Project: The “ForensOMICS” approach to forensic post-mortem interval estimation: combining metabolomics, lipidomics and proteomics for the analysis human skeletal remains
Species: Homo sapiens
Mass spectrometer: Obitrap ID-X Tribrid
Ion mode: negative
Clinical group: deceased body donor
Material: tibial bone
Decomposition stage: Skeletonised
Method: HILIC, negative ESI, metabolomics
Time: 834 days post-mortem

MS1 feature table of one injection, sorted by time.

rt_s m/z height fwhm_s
149 448.341 4.4e4 5
149 465.302 4.0e4 5
149 713.470 3.8e4 5
149 698.443 3.8e4 6
150 441.193 6.5e4 5
150 527.287 5.9e4 13
150 355.320 5.8e4 5
150 709.449 5.7e4 5
150 767.506 5.6e4 13
150 851.607 5.2e4 13
150 697.486 5.1e4 5
150 546.416 4.4e4 7
150 573.196 3.5e4 5
150 465.168 3.5e4 12
151 499.434 1.3e5 14
151 425.361 7.8e4 12
151 409.255 6.1e4 5
151 648.492 5.0e4 7
151 485.346 3.9e4 8
151 586.375 3.5e4 7
151 553.033 4.7e4 4
151 689.391 3.7e4 13
152 425.315 8.8e4 6
152 579.224 5.6e4 5
152 577.227 5.5e4 4
152 606.471 5.5e4 7
152 707.469 4.6e4 6
152 374.210 6.5e4 5
152 585.489 4.4e4 7
152 583.213 4.0e4 13
152 791.506 3.5e4 5
152 823.527 3.5e4 13
153 622.416 1.1e5 5
153 607.455 6.8e4 5
153 612.389 6.7e4 8
153 441.145 5.5e4 5
153 642.375 5.0e4 14
153 613.391 4.9e4 9
153 697.439 4.5e4 5
153 848.996 4.0e4 4
153 365.129 3.7e4 4
153 792.516 3.5e4 6
154 401.229 9.0e4 5
154 530.368 7.6e4 36
154 695.468 6.8e4 7
154 804.520 6.2e4 6
154 531.356 5.5e4 6
154 487.305 4.3e4 11
154 639.407 4.2e4 7
154 498.216 4.1e4 5
154 384.238 4.0e4 4
154 525.364 2.0e5 5
154 465.226 8.9e4 5
154 433.330 7.0e4 11
154 504.316 6.7e4 5
154 511.308 6.2e4 8
154 524.333 5.4e4 5
154 685.440 4.8e4 7
154 733.439 4.5e4 4
154 610.415 4.3e4 6
154 484.360 4.2e4 7
154 406.343 3.9e4 6
154 797.509 3.7e4 7
154 530.349 3.6e4 6
155 542.353 1.8e5 6
155 515.335 1.5e5 6
155 639.340 9.1e4 6
155 505.334 8.6e4 10
155 806.533 3.8e4 8
155 379.156 7.2e4 8
155 780.519 6.2e4 7
155 506.289 5.6e4 4
155 1037.665 4.5e4 6
155 510.879 3.8e4 31
155 605.441 3.6e4 5
156 499.361 9.9e4 6
156 381.335 5.8e4 7
156 712.458 4.7e4 9
156 770.493 4.3e4 7
156 685.390 4.2e4 4
157 581.138 1.5e5 5
157 524.368 8.1e4 5
157 355.283 4.4e4 5
157 640.343 3.7e4 5
157 481.116 1.1e5 4
157 783.538 1.1e5 7
157 582.138 1.0e5 4
157 675.387 8.1e4 24
157 372.274 8.1e4 5
157 526.349 7.0e4 5
157 617.404 6.7e4 5
157 491.339 6.2e4 4
157 531.328 5.2e4 4
157 522.353 5.0e4 4
157 844.506 4.2e4 5
157 362.289 3.8e4 5
157 796.504 3.5e4 10
158 791.550 1.6e5 15
158 353.181 1.1e5 5
158 419.351 6.1e4 5
158 498.353 4.9e4 8
158 721.484 4.4e4 7
158 539.379 4.2e4 6
158 907.541 4.1e4 10
158 556.369 4.0e4 6
158 351.184 3.8e4 5
158 648.392 3.7e4 6
158 699.455 3.6e4 10
158 636.431 7.3e4 7
158 427.316 5.1e4 5
158 773.375 4.5e4 13
158 485.067 3.8e4 5
159 552.365 4.6e4 6
159 738.408 4.3e4 5
159 726.474 4.2e4 7
160 503.375 1.7e5 5
160 439.377 1.1e5 7
160 641.423 6.8e4 8
160 614.403 5.7e4 7
160 725.470 4.7e4 5
160 905.527 4.2e4 8
160 615.408 3.7e4 8
160 485.289 9.9e4 6
161 395.276 6.6e4 5
161 778.453 9.2e4 4
161 559.344 8.7e4 17
161 659.562 6.9e4 5
161 409.200 6.3e4 5
161 824.573 5.2e4 9
161 730.327 4.9e4 12
161 512.339 4.8e4 4
161 454.326 4.5e4 6
161 643.418 4.4e4 6
161 641.460 4.0e4 5
161 832.943 3.9e4 4
162 797.551 1.2e5 9
162 921.557 8.4e4 7
162 781.522 7.1e4 11
162 772.374 6.8e4 17
162 523.069 6.7e4 5
162 412.121 5.0e4 13
162 875.567 4.9e4 8
162 635.358 3.8e4 3
163 404.326 9.2e4 7
163 583.321 5.0e4 5
163 755.506 4.7e4 5
163 795.444 3.9e4 5
163 517.298 3.8e4 12
164 795.537 9.0e4 8
164 697.487 7.3e4 6
164 919.543 5.4e4 5
164 486.336 3.7e4 4
164 491.227 6.7e4 8
164 374.326 5.7e4 7
164 669.433 4.2e4 4
164 488.322 3.5e4 34
165 667.371 1.6e5 3
165 582.319 6.7e4 5
165 573.378 5.4e4 7
165 442.892 4.6e4 23
166 600.282 6.8e4 3
166 822.557 3.6e4 5
166 508.347 1.9e5 23
166 503.296 9.2e4 3
166 473.304 7.6e4 5
166 655.438 5.4e4 3
166 984.633 4.8e4 2
167 458.313 1.6e5 5
167 993.589 1.6e5 4
167 679.462 1.5e5 5
167 875.526 1.2e5 3
167 547.434 1.1e5 8
167 731.438 1.0e5 18
167 772.483 1.0e5 16
167 642.433 1.0e5 2
167 988.984 8.9e4 4
167 403.321 8.6e4 5
167 548.311 8.1e4 4
167 411.268 7.8e4 2
167 643.439 7.4e4 3
167 513.327 7.4e4 4
167 369.083 7.2e4 27
167 628.418 6.9e4 3
167 657.433 6.3e4 2
167 395.242 5.7e4 3
167 438.286 5.5e4 2
167 567.460 5.2e4 9
167 606.321 5.2e4 4
167 1067.012 5.1e4 7
167 460.310 5.1e4 7
167 392.256 5.1e4 2
167 430.330 4.9e4 3
167 601.374 4.4e4 3
167 361.124 3.9e4 7
167 1113.015 3.8e4 2
167 638.449 1.4e5 5
167 582.471 1.3e5 7
167 575.465 1.2e5 14
167 626.447 9.4e4 3
167 370.242 7.9e4 3
